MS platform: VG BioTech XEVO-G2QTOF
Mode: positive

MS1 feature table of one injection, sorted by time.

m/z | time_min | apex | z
112.017 | 4.14 | 4.1e2 | -
263.095 | 4.14 | 3.5e2 | -
199.987 | 4.14 | 2.8e2 | -
186.959 | 4.15 | 5.3e2 | -
209.154 | 4.16 | 3.3e2 | -
191.145 | 4.16 | 2.6e2 | -
116.070 | 4.16 | 2.6e2 | -
279.093 | 4.18 | 2.8e2 | -
130.966 | 4.19 | 5.4e2 | -
158.002 | 4.19 | 4.6e2 | -
512.207 | 4.20 | 6.1e2 | 1
199.988 | 4.20 | 4.4e2 | -
112.018 | 4.20 | 4.1e2 | -
154.991 | 4.20 | 3.0e2 | -
224.070 | 4.21 | 3.7e2 | -
171.993 | 4.21 | 2.8e2 | -
323.994 | 4.21 | 2.8e2 | -
325.109 | 4.21 | 4.6e2 | -
141.960 | 4.22 | 3.6e2 | -
188.113 | 4.22 | 2.7e2 | -
325.107 | 4.22 | 3.7e2 | -
392.049 | 4.22 | 3.5e2 | 1
353.175 | 4.23 | 6.1e2 | -
436.024 | 4.23 | 3.0e2 | -
350.009 | 4.23 | 5.9e2 | -
209.153 | 4.23 | 5.3e2 | -
736.094 | 4.23 | 3.7e2 | -
224.073 | 4.23 | 2.6e2 | -
719.121 | 4.24 | 5.1e2 | -
182.986 | 4.24 | 3.7e2 | -
380.052 | 4.24 | 3.6e2 | -
395.004 | 4.24 | 3.3e2 | 1
737.088 | 4.24 | 2.7e2 | 1
372.127 | 4.24 | 2.8e2 | -
436.031 | 4.24 | 6.4e2 | -
698.188 | 4.24 | 6.1e2 | -
734.078 | 4.24 | 3.1e2 | -
1415.234 | 4.24 | 2.8e2 | -
363.068 | 4.24 | 5.5e2 | 1
176.044 | 4.24 | 5.4e2 | -
703.155 | 4.24 | 3.0e2 | -
183.194 | 4.25 | 3.8e2 | -
392.043 | 4.25 | 4.8e2 | 1
381.041 | 4.25 | 3.2e2 | -
698.197 | 4.25 | 6.2e2 | 1
391.064 | 4.25 | 3.5e2 | -
147.040 | 4.25 | 2.8e2 | -
226.081 | 4.25 | 6.4e2 | -
412.007 | 4.25 | 3.4e2 | -
681.167 | 4.25 | 3.0e2 | -
372.135 | 4.25 | 2.9e2 | -
1074.162 | 4.25 | 2.8e2 | -
369.093 | 4.25 | 2.7e2 | -
339.071 | 4.26 | 5.4e2 | -
436.027 | 4.26 | 5.0e2 | -
383.112 | 4.26 | 5.5e2 | 1
545.131 | 4.26 | 3.8e2 | -
735.105 | 4.26 | 3.6e2 | -
391.069 | 4.26 | 3.4e2 | -
1075.167 | 4.26 | 5.4e2 | -
513.099 | 4.26 | 4.9e2 | -
1076.186 | 4.26 | 3.6e2 | -
736.085 | 4.26 | 3.0e2 | -
737.092 | 4.26 | 2.6e2 | -
229.976 | 4.27 | 5.3e2 | -
386.149 | 4.27 | 4.4e2 | -
719.143 | 4.27 | 3.2e2 | -
355.064 | 4.27 | 3.1e2 | -
323.075 | 4.27 | 6.5e2 | 1
679.161 | 4.27 | 4.4e2 | -
147.044 | 4.27 | 3.8e2 | -
1074.153 | 4.27 | 3.3e2 | 1
457.105 | 4.27 | 3.4e2 | -
436.191 | 4.27 | 3.1e2 | -
350.007 | 4.28 | 5.1e2 | 1
339.066 | 4.28 | 4.5e2 | -
326.059 | 4.28 | 2.6e2 | -
339.073 | 4.28 | 4.7e2 | -
171.147 | 4.28 | 2.7e2 | -
130.969 | 4.28 | 3.4e2 | -
174.149 | 4.28 | 2.6e2 | -
441.137 | 4.28 | 4.6e2 | -
464.213 | 4.28 | 4.7e2 | -
179.073 | 4.29 | 2.7e2 | -
649.125 | 4.29 | 4.2e2 | -
325.109 | 4.29 | 2.8e2 | -
112.017 | 4.30 | 4.1e2 | -
207.138 | 4.30 | 5.5e2 | -
158.001 | 4.30 | 3.8e2 | -
182.187 | 4.30 | 3.8e2 | -
455.191 | 4.30 | 3.3e2 | -
457.117 | 4.31 | 4.0e2 | -
383.113 | 4.31 | 4.2e2 | -
141.959 | 4.31 | 3.5e2 | -
331.115 | 4.31 | 3.0e2 | -
545.133 | 4.31 | 3.4e2 | -
698.189 | 4.31 | 3.2e2 | -
473.209 | 4.31 | 2.9e2 | -
436.032 | 4.31 | 5.6e2 | -
517.130 | 4.31 | 5.1e2 | -
719.116 | 4.31 | 3.0e2 | -
395.010 | 4.32 | 5.1e2 | -
147.046 | 4.32 | 3.6e2 | -
735.100 | 4.32 | 3.5e2 | -
209.072 | 4.32 | 5.6e2 | -
229.976 | 4.32 | 3.9e2 | -
354.175 | 4.32 | 3.5e2 | -
339.072 | 4.32 | 5.4e2 | -
372.131 | 4.32 | 3.8e2 | -
363.070 | 4.33 | 4.2e2 | -
331.125 | 4.33 | 3.3e2 | -
176.044 | 4.33 | 3.7e2 | -
719.132 | 4.33 | 4.1e2 | 1
735.077 | 4.33 | 5.9e2 | 1
395.000 | 4.34 | 3.6e2 | -
436.042 | 4.34 | 3.1e2 | -
363.075 | 4.34 | 5.0e2 | -
336.158 | 4.34 | 3.1e2 | -
649.131 | 4.34 | 3.8e2 | 1
182.194 | 4.34 | 2.9e2 | -
380.049 | 4.34 | 4.3e2 | -
112.019 | 4.34 | 3.1e2 | -
209.068 | 4.35 | 2.9e2 | -
331.117 | 4.35 | 3.2e2 | -
279.093 | 4.35 | 2.8e2 | -
110.023 | 4.35 | 4.2e2 | -
158.003 | 4.35 | 3.7e2 | -
209.156 | 4.35 | 2.8e2 | -
469.123 | 4.36 | 3.3e2 | -
649.135 | 4.36 | 2.9e2 | -
305.151 | 4.36 | 4.8e2 | -
335.161 | 4.36 | 3.9e2 | -
331.121 | 4.36 | 3.3e2 | -
141.958 | 4.36 | 3.8e2 | -
209.152 | 4.36 | 2.8e2 | -
141.961 | 4.37 | 3.0e2 | -
207.136 | 4.37 | 3.0e2 | -
182.985 | 4.37 | 4.1e2 | -
112.021 | 4.38 | 3.2e2 | -
335.158 | 4.38 | 3.3e2 | -
130.967 | 4.39 | 5.4e2 | -
128.951 | 4.39 | 4.0e2 | -
469.178 | 4.40 | 3.1e2 | -
251.185 | 4.40 | 2.7e2 | -
184.043 | 4.42 | 2.8e2 | -
112.018 | 4.42 | 4.1e2 | -
154.990 | 4.42 | 2.6e2 | -
180.032 | 4.42 | 3.1e2 | -
191.036 | 4.43 | 2.7e2 | -
113.964 | 4.43 | 2.9e2 | -
169.979 | 4.43 | 2.6e2 | -
517.135 | 4.43 | 3.9e2 | -
199.989 | 4.44 | 3.5e2 | -
171.993 | 4.44 | 3.5e2 | -
154.992 | 4.44 | 2.8e2 | -
317.049 | 4.44 | 4.0e2 | -
158.004 | 4.45 | 3.8e2 | -
647.143 | 4.45 | 5.5e2 | -
559.199 | 4.45 | 5.5e2 | -
236.166 | 4.45 | 3.1e2 | -
339.071 | 4.45 | 3.1e2 | -
340.077 | 4.46 | 3.5e2 | -
127.040 | 4.46 | 3.4e2 | -
109.027 | 4.46 | 2.8e2 | -
217.105 | 4.46 | 3.8e2 | -
113.963 | 4.46 | 2.8e2 | -
541.194 | 4.46 | 4.4e2 | 1
133.101 | 4.46 | 5.1e2 | -
192.147 | 4.46 | 3.1e2 | -
469.184 | 4.47 | 4.1e2 | -
317.054 | 4.47 | 4.0e2 | -
335.166 | 4.47 | 2.7e2 | -
130.972 | 4.47 | 2.7e2 | -
209.155 | 4.48 | 5.8e2 | 1
648.131 | 4.48 | 3.2e2 | 1
236.168 | 4.48 | 3.0e2 | -
128.951 | 4.48 | 2.8e2 | -
388.158 | 4.49 | 2.7e2 | -
559.200 | 4.50 | 3.5e2 | -
469.183 | 4.50 | 3.3e2 | 1
191.143 | 4.51 | 4.9e2 | -
182.985 | 4.51 | 4.5e2 | -
517.135 | 4.51 | 2.7e2 | -
747.324 | 4.51 | 3.0e2 | -
128.952 | 4.52 | 3.1e2 | -
279.096 | 4.52 | 2.8e2 | -
171.993 | 4.53 | 3.1e2 | -
209.155 | 4.53 | 4.4e2 | -
169.977 | 4.53 | 2.8e2 | -
502.177 | 4.53 | 3.1e2 | -
127.041 | 4.54 | 2.7e2 | -
472.162 | 4.54 | 4.7e2 | -
231.051 | 4.54 | 3.2e2 | -
141.959 | 4.54 | 5.1e2 | -
176.112 | 4.55 | 6.5e2 | -
335.062 | 4.55 | 3.1e2 | -
207.143 | 4.56 | 4.5e2 | -
647.120 | 4.56 | 6.0e2 | -
409.183 | 4.56 | 3.1e2 | -
182.984 | 4.57 | 3.6e2 | -
